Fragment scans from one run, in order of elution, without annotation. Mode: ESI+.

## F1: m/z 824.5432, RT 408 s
(255.2299 3),(256.2340 2),(595.3311 2),(820.5859 3),(824.5430 100)

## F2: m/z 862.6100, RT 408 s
(89.0594 9),(133.0839 11),(177.1122 4),(255.2310 100),(256.2344 13),(845.5816 2),(859.4935 3),(862.6072 41)

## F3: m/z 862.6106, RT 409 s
(89.0584 10),(117.0944 3),(133.0846 5),(177.1104 4),(253.2148 2),(255.2309 100),(256.2360 14),(845.5977 2),(862.6095 41)

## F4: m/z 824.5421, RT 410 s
(255.2309 5),(256.2331 4),(257.2372 1),(595.3261 3),(820.5923 2),(821.5946 2),(824.5430 100)

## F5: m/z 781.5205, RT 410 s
(779.5129 100),(781.5218 10)

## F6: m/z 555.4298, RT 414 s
(89.0595 4),(133.0854 3),(255.2310 100),(256.2351 16),(257.2374 2),(537.4002 16),(538.4027 6),(555.4312 6)

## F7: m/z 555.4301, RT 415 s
(89.0597 2),(133.0850 4),(255.2312 100),(256.2350 19),(537.3984 14),(538.4031 6),(555.4294 5)

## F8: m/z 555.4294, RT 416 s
(89.0594 3),(133.0856 4),(255.2308 100),(256.2339 17),(537.3998 13),(538.4043 6),(555.4309 7)

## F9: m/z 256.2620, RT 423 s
(80.9482 5),(85.0971 4),(88.0772 8),(103.0971 5),(109.0998 4),(110.1047 7),(137.1087 5),(145.0999 3),(235.2335 6),(256.2605 100)

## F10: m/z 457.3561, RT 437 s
(85.0624 74),(97.0975 62),(107.0866 74),(115.0532 82),(228.1543 100),(376.1702 79),(395.3286 62),(397.3584 65),(405.3258 74),(455.2604 94)

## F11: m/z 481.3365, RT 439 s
(89.0588 33),(133.0849 36),(177.1137 26),(232.1331 5),(283.2625 100),(284.2632 19),(286.2699 5),(308.2238 5),(397.2556 4),(479.3412 12)

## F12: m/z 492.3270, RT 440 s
(89.0584 19),(95.0838 10),(133.0891 10),(153.1621 10),(210.1101 11),(232.1276 10),(265.1631 25),(283.2608 100),(284.2658 9),(489.7994 11)

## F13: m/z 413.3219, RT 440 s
(109.1028 16),(149.1262 9),(161.1320 10),(175.1462 11),(237.2242 9),(242.1959 8),(264.8478 10),(283.2585 10),(411.2010 8),(413.3191 100)

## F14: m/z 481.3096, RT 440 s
(89.0590 7),(90.0613 3),(133.0831 13),(177.1137 7),(221.1353 2),(239.2348 5),(283.2633 60),(284.2675 11),(479.3356 10),(481.3069 100)

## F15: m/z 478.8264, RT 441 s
(83.0860 9),(89.0572 13),(91.0739 5),(133.0841 10),(238.0576 5),(239.2410 13),(283.1715 5),(283.2622 100),(284.2698 23),(475.5098 5)

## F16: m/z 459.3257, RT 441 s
(89.0591 14),(131.0753 11),(133.0858 25),(156.1030 10),(207.2068 9),(239.2374 9),(283.2587 100),(340.2144 17),(457.2875 22),(457.3479 74)

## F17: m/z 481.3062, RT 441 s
(87.0415 2),(89.0587 9),(133.0842 5),(134.0896 2),(177.1099 4),(199.1263 2),(283.2611 50),(284.2694 7),(479.3309 7),(481.3056 100)

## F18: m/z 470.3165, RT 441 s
(87.0428 11),(122.8357 13),(221.1338 9),(283.2640 100),(284.2638 24),(352.2109 10),(399.8883 12),(459.3821 10),(468.3495 9),(470.3171 22)

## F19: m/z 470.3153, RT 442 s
(146.1503 10),(188.0713 12),(210.1136 11),(283.2634 100),(284.2653 17),(377.2126 16),(423.3445 11),(467.8423 10),(468.3565 12),(470.3175 17)

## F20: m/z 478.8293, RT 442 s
(85.1003 10),(133.0898 10),(155.1027 5),(155.1348 8),(177.1147 8),(256.2394 5),(283.2639 100),(284.2683 15),(285.2735 13),(347.1634 5)

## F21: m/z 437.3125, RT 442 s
(89.0583 27),(98.9824 40),(133.0832 50),(139.1565 9),(205.1279 10),(279.2018 9),(283.2634 100),(283.3074 9),(284.2617 18),(372.2208 13)

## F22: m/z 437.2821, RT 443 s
(89.0575 30),(98.9836 100),(116.9925 20),(133.0841 28),(169.1908 11),(221.1495 14),(236.8339 11),(244.1168 11),(283.2581 44),(417.2915 11)

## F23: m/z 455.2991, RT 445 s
(85.0276 11),(109.0643 9),(137.1334 8),(167.1008 8),(199.1747 9),(203.1792 10),(283.2632 10),(283.2840 11),(436.3724 8),(455.3010 100)

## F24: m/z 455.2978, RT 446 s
(160.9300 6),(196.9585 7),(214.0970 5),(217.0651 5),(277.2186 8),(285.2405 7),(436.3437 5),(453.2771 10),(453.3416 6),(455.2982 100)

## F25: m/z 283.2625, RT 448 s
(81.0710 5),(83.0490 6),(83.0864 7),(84.0795 5),(147.1152 7),(170.1622 5),(199.1594 5),(213.8876 5),(265.2638 5),(283.2617 100)

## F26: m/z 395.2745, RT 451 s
(147.1124 6),(149.1337 8),(201.1428 5),(251.1600 5),(261.0952 9),(283.2680 6),(294.3130 6),(379.3206 7),(393.3559 15),(395.2746 100)

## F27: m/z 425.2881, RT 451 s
(87.0394 3),(133.0823 4),(143.0515 4),(198.1949 3),(219.1011 3),(247.2435 2),(290.0624 2),(320.6933 2),(423.2051 3),(425.2848 100)

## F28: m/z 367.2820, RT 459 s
(113.1335 7),(155.9761 10),(218.7839 6),(232.0892 9),(259.2402 7),(365.2853 6),(367.2840 100)

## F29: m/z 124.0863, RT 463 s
(83.0611 5),(124.0860 100)

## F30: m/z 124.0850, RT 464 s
(122.8501 8),(123.0915 13),(124.0361 7),(124.0636 7),(124.0857 100)

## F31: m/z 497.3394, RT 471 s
(87.0435 17),(89.0611 15),(98.9803 15),(155.0100 24),(311.2962 100),(317.3188 13),(387.7660 12),(397.2944 14),(494.3189 23),(495.4119 15)

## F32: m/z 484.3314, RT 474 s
(81.0726 9),(95.0822 15),(133.0835 13),(166.0901 10),(267.2673 18),(311.2927 100),(312.2980 35),(313.2783 17),(313.3072 15),(361.2464 11)

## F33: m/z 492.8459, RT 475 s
(89.0607 9),(98.9810 13),(133.0842 25),(147.8502 8),(177.1082 15),(178.1125 7),(221.1413 9),(269.0435 7),(311.2925 100),(312.2907 10)

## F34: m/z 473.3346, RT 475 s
(89.0580 15),(95.0883 10),(102.0671 11),(115.1099 10),(133.0828 41),(210.1140 11),(311.2934 100),(312.2989 22),(313.2985 11),(471.3292 34)

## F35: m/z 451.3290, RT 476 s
(89.0658 10),(98.9881 10),(133.0859 43),(171.1355 8),(177.1104 23),(227.2081 16),(311.2950 100),(312.2947 15),(313.2911 11),(353.0234 8)

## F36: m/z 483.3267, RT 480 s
(81.0340 8),(87.0447 13),(89.0537 8),(153.1243 7),(174.1506 10),(227.2048 11),(431.7620 7),(465.4133 9),(481.3477 16),(483.3298 100)

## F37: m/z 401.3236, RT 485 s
(85.1011 11),(127.1097 15),(183.1778 13),(201.1467 86),(202.1536 9),(219.1927 11),(257.2121 93),(258.2134 19),(383.3156 100),(384.3169 12)

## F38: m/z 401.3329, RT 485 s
(127.1077 6),(145.1216 9),(183.1716 10),(201.1481 100),(202.1489 18),(257.2089 75),(287.2293 7),(383.3161 93),(384.3281 16),(399.2415 7)

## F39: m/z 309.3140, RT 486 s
(81.0697 55),(82.0733 41),(99.1181 45),(109.0993 41),(117.0892 49),(122.0358 49),(200.8546 43),(203.8724 37),(270.2715 74),(309.3099 100)

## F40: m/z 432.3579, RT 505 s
(98.9838 100),(109.0997 11),(113.1303 6),(151.0767 5),(182.9137 6),(191.1019 19),(194.9916 6),(210.9875 6),(222.1707 6),(300.0788 7)

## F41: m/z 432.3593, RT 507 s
(98.9835 100),(116.9910 13),(151.0706 7),(165.0910 14),(167.0698 8),(178.9997 12),(191.1075 19),(267.1701 12),(430.2828 7),(432.3581 32)

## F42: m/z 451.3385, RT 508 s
(98.9813 10),(149.0228 3),(165.1626 4),(183.1724 4),(231.1146 4),(255.2223 5),(375.1499 4),(395.3352 4),(406.2941 4),(451.3360 100)

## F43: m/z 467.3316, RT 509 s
(113.1281 7),(121.1005 7),(126.0207 15),(137.1261 7),(147.1173 7),(165.1562 8),(210.0408 7),(341.2769 13),(449.3496 7),(467.3355 100)

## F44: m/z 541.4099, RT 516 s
(145.1006 11),(177.0828 10),(203.1193 11),(282.2946 14),(283.2947 11),(321.3196 11),(337.2724 13),(359.0664 11),(383.3104 12),(541.4059 100)

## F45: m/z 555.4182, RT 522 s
(87.0390 11),(88.0428 11),(98.9849 11),(99.0780 17),(124.0850 13),(227.2015 33),(311.2979 15),(553.3494 14),(553.4135 16),(555.4189 100)

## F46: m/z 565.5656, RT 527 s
(281.2966 22),(282.2793 100),(283.2848 33),(299.3090 17),(309.3258 23),(310.3072 65),(327.3366 15),(562.3323 19),(563.3640 12),(565.5733 52)

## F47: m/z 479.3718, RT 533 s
(87.0455 7),(89.0598 13),(98.9841 31),(100.9853 6),(253.0424 9),(260.1007 7),(267.1741 7),(365.1703 13),(399.2709 7),(479.3669 100)

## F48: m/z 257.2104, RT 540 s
(85.1035 6),(89.0630 4),(95.0878 7),(97.1006 4),(109.1032 4),(201.1821 6),(220.2003 6),(240.1445 3),(255.2227 4),(257.2084 100)

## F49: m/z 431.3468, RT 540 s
(98.9840 100),(116.9933 11),(164.0548 9),(165.0874 16),(167.0654 11),(179.0686 8),(191.0700 11),(203.1059 10),(429.3957 10),(431.3451 33)

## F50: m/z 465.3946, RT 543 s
(83.0832 11),(98.9839 28),(126.0208 17),(177.1260 12),(208.0652 16),(223.0557 14),(224.0580 11),(227.2019 20),(323.2690 12),(465.3958 100)

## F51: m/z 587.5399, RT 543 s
(82.0342 30),(160.1098 16),(245.9342 16),(349.3487 16),(371.9677 17),(475.2957 32),(558.0123 100),(559.0164 16),(585.4601 25),(585.8547 17)

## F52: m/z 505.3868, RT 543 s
(109.1022 4),(163.1141 4),(185.1492 4),(276.0139 4),(312.2928 4),(349.2658 5),(503.2374 5),(503.2831 52),(503.5193 5),(505.3851 100)

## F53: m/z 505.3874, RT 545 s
(137.1350 8),(195.0116 6),(212.9922 7),(388.1183 7),(464.3872 7),(502.3943 14),(503.2804 60),(503.3214 8),(503.4558 12),(505.3872 100)

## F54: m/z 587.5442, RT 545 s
(124.1294 7),(186.1232 7),(227.1951 10),(245.9314 7),(248.1641 7),(475.9895 8),(531.2540 7),(558.0070 13),(585.5660 8),(587.5473 100)

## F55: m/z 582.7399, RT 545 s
(182.9701 32),(199.1451 32),(282.2759 58),(284.2642 43),(324.2880 40),(487.3528 40),(495.9970 29),(558.0142 100),(580.3936 69),(580.8911 98)

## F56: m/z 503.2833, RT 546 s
(137.1054 46),(235.1707 46),(346.8010 54),(399.2280 60),(421.0115 54),(424.7095 54),(457.2735 100),(500.4712 94),(501.3133 88),(501.3744 58)

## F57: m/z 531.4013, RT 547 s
(169.0760 86),(198.9098 80),(227.1986 83),(247.1686 100),(291.2086 91),(359.2558 94),(449.5486 91),(471.1890 80),(529.4268 89),(529.5662 86)

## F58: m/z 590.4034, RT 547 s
(215.1549 9),(233.1731 10),(310.3100 24),(327.3327 11),(587.0477 9),(587.5510 100),(588.3157 12),(588.3911 10),(588.5532 77),(590.4076 35)

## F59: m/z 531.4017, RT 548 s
(87.0406 7),(175.1552 8),(180.0984 8),(189.1269 8),(190.9080 10),(262.1309 7),(283.2637 11),(528.4985 11),(529.3722 12),(531.3964 100)

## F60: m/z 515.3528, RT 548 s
(98.9815 12),(158.9508 7),(283.2594 8),(284.2767 16),(334.2099 8),(342.3066 8),(435.3700 7),(463.7704 9),(513.6541 7),(515.3566 100)

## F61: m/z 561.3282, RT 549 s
(124.0870 7),(190.8995 5),(281.2933 9),(282.2788 100),(299.3044 11),(309.3270 11),(310.3098 84),(327.3307 11),(559.3791 32),(561.3265 34)

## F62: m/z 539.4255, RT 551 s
(81.0682 12),(115.0743 17),(281.2986 36),(282.2785 100),(283.2876 30),(299.3071 45),(300.3073 20),(355.0762 12),(537.5343 37),(539.4311 71)

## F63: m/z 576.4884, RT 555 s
(115.0721 9),(166.1275 8),(199.1694 20),(227.1984 100),(228.2078 23),(268.2613 10),(278.8872 9),(341.3212 9),(353.2800 11),(573.3741 16)

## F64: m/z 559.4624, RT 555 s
(90.9763 13),(124.0864 27),(171.1376 16),(177.1636 10),(227.1977 100),(228.2072 10),(255.2164 9),(412.2781 9),(538.5193 12),(556.5305 16)

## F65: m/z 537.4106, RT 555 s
(87.0422 18),(178.9620 13),(239.2432 16),(250.2510 22),(281.2948 17),(282.2768 100),(283.2787 36),(299.3097 21),(355.0622 18),(537.4167 100)

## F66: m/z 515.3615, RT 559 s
(81.0674 6),(102.0898 6),(143.0878 7),(227.1985 28),(349.1810 7),(355.2807 10),(383.3071 7),(512.5001 17),(513.3752 8),(515.3557 100)

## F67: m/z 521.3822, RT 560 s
(157.0601 5),(190.9004 7),(299.2232 6),(300.2320 5),(383.3155 9),(408.0412 5),(463.2906 6),(518.3652 5),(519.4727 9),(521.3801 100)

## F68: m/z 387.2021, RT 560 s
(161.1295 6),(187.1227 6),(205.1999 6),(267.1974 6),(339.3417 6),(341.1950 14),(385.2581 23),(385.2909 24),(385.3465 9),(387.1970 100)

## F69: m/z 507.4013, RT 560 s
(81.0276 6),(145.0957 6),(185.1544 6),(236.2342 11),(267.2051 7),(325.2147 6),(327.1876 6),(458.2723 10),(504.2836 17),(507.4000 100)

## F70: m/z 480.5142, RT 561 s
(87.0436 13),(98.9850 12),(133.0805 7),(183.1748 6),(198.1789 5),(295.0906 6),(313.1604 6),(465.3766 5),(478.8275 6),(480.5174 100)

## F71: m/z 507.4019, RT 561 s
(84.9412 13),(167.1813 11),(224.9907 13),(236.2294 32),(283.1793 18),(458.2716 13),(492.4783 17),(504.2853 28),(505.2893 30),(507.4011 100)

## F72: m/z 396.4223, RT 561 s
(93.0679 48),(133.0821 56),(133.1006 48),(200.2012 48),(228.2341 100),(256.2667 42),(284.3002 69),(287.2749 56),(298.3110 56),(356.9845 42)

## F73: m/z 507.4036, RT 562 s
(124.0821 8),(175.1292 10),(234.1690 9),(311.2837 11),(390.2001 13),(448.2415 9),(492.4969 12),(504.2837 17),(505.2992 10),(507.4019 100)

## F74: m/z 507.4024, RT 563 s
(87.0424 9),(133.0804 6),(137.1281 6),(157.1225 13),(237.0802 5),(448.3169 6),(504.2766 8),(505.2832 8),(505.3225 10),(507.4051 100)

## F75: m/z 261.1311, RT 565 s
(175.0616 9),(258.2084 9),(261.1296 100)

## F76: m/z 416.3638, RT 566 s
(119.0864 5),(123.0798 6),(150.0676 7),(151.0752 61),(152.0793 5),(163.0732 3),(177.0914 13),(191.1043 17),(205.1258 4),(416.3633 100)

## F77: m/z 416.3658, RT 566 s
(123.0797 11),(124.0955 7),(132.0887 5),(151.0750 100),(152.0808 19),(187.1046 5),(191.1060 21),(192.1055 5),(371.2278 5),(416.3643 84)

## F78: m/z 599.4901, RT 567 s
(87.0424 39),(183.1763 16),(199.1288 14),(257.2100 36),(381.3025 63),(382.3145 19),(399.3118 31),(439.3804 100),(440.3845 21),(597.4791 14)

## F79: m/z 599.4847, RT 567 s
(87.0427 46),(108.0865 11),(109.0987 11),(257.2087 21),(381.2999 91),(382.3043 18),(399.2313 18),(399.3152 24),(439.3776 100),(440.3805 21)

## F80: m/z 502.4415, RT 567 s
(88.0515 52),(113.0593 31),(133.0823 52),(168.0083 33),(179.0998 31),(257.2111 100),(258.2242 28),(285.2447 61),(457.2721 69),(467.4075 55)

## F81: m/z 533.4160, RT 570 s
(87.0391 13),(97.1000 13),(175.0721 14),(175.1292 10),(281.2945 11),(282.2780 67),(530.3802 16),(531.3209 45),(531.3842 100),(533.4222 59)

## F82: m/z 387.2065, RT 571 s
(137.1283 16),(151.0737 15),(202.1574 14),(300.2090 18),(341.1890 19),(369.2396 28),(372.2338 17),(384.7576 16),(385.2559 100),(385.3394 23)

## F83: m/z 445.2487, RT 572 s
(157.1233 12),(165.0601 9),(207.1117 10),(268.1377 13),(277.0650 9),(399.2458 11),(400.2318 8),(424.4357 9),(427.3511 9),(443.3396 100)

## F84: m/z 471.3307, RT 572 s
(96.0900 6),(119.0829 5),(147.1097 6),(205.0968 6),(205.1505 8),(213.1606 6),(229.0399 7),(468.3365 5),(469.2900 5),(471.3269 100)

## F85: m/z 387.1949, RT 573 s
(107.0369 4),(198.0871 7),(209.1292 6),(237.1265 6),(327.1429 5),(341.1746 6),(341.2056 8),(342.2024 8),(385.2563 26),(387.1990 100)

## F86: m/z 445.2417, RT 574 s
(149.1321 5),(159.1151 5),(187.0322 6),(210.1261 8),(353.1830 9),(369.2167 6),(429.3779 5),(443.3009 32),(443.3322 53),(445.2404 100)

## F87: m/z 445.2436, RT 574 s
(165.0872 4),(241.2731 4),(264.2500 4),(342.2022 4),(345.2148 4),(399.2378 12),(417.3731 4),(421.3684 6),(443.3323 48),(445.2398 100)

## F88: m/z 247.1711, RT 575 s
(80.9460 4),(109.1045 6),(124.0856 100),(125.0895 12),(148.0885 5),(189.1153 12)

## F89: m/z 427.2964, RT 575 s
(124.0510 7),(141.0722 6),(163.1123 13),(165.0867 11),(181.0818 8),(189.1795 6),(190.1007 6),(191.1087 13),(201.1255 7),(427.3010 100)

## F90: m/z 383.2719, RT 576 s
(85.1006 8),(97.0972 8),(261.1521 11),(271.2466 9),(321.1602 10),(338.3388 26),(381.1788 9),(381.2377 12),(381.3218 8),(383.2764 100)

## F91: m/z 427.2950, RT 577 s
(138.0076 67),(145.1010 61),(149.0950 61),(163.1097 59),(165.0856 100),(205.1192 51),(331.2692 47),(381.2671 63),(425.2130 100),(425.2854 67)

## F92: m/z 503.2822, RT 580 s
(121.0702 8),(238.2486 9),(285.2728 10),(399.2393 9),(457.2737 14),(458.2862 11),(464.9866 9),(501.3405 30),(501.3798 12),(503.2823 100)

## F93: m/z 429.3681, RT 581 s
(99.1124 12),(147.1187 7),(149.0963 10),(165.0931 25),(174.1359 7),(190.1020 10),(219.1298 9),(354.0140 8),(427.3011 100),(429.3741 80)

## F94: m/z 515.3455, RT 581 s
(256.2614 10),(327.1934 5),(428.2671 5),(470.2964 6),(470.3147 8),(471.3218 5),(474.3766 6),(483.2729 5),(513.3861 9),(515.3524 100)

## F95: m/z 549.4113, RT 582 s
(96.0852 9),(133.0831 8),(184.1807 9),(311.1430 9),(377.2750 9),(383.3164 14),(412.1881 10),(547.2657 14),(547.3798 9),(549.4073 100)

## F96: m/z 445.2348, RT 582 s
(107.9695 11),(137.0929 13),(192.1449 15),(251.2026 11),(336.2318 11),(399.2281 26),(399.2561 15),(442.3227 13),(443.3047 57),(443.3313 100)

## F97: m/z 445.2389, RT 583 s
(134.0884 5),(135.0775 6),(293.1588 5),(399.2336 12),(400.2205 5),(430.0929 4),(442.5103 7),(443.2964 33),(443.3441 36),(445.2402 100)

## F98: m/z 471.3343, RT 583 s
(135.1172 6),(154.1633 5),(212.1210 7),(271.1494 5),(293.1517 4),(336.9893 5),(469.2482 6),(469.3232 7),(469.3685 7),(471.3293 100)

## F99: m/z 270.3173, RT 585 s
(270.2819 33),(270.3141 100)

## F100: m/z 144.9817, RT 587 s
(121.9653 100),(131.9619 17),(132.9691 3),(144.9822 27)

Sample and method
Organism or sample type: Homo sapiens
Instrument: maXis
Study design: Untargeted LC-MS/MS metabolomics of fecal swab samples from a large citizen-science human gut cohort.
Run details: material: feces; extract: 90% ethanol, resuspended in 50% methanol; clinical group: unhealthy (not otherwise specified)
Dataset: AmericanGut3K dataset
Keywords: Fecal
Repository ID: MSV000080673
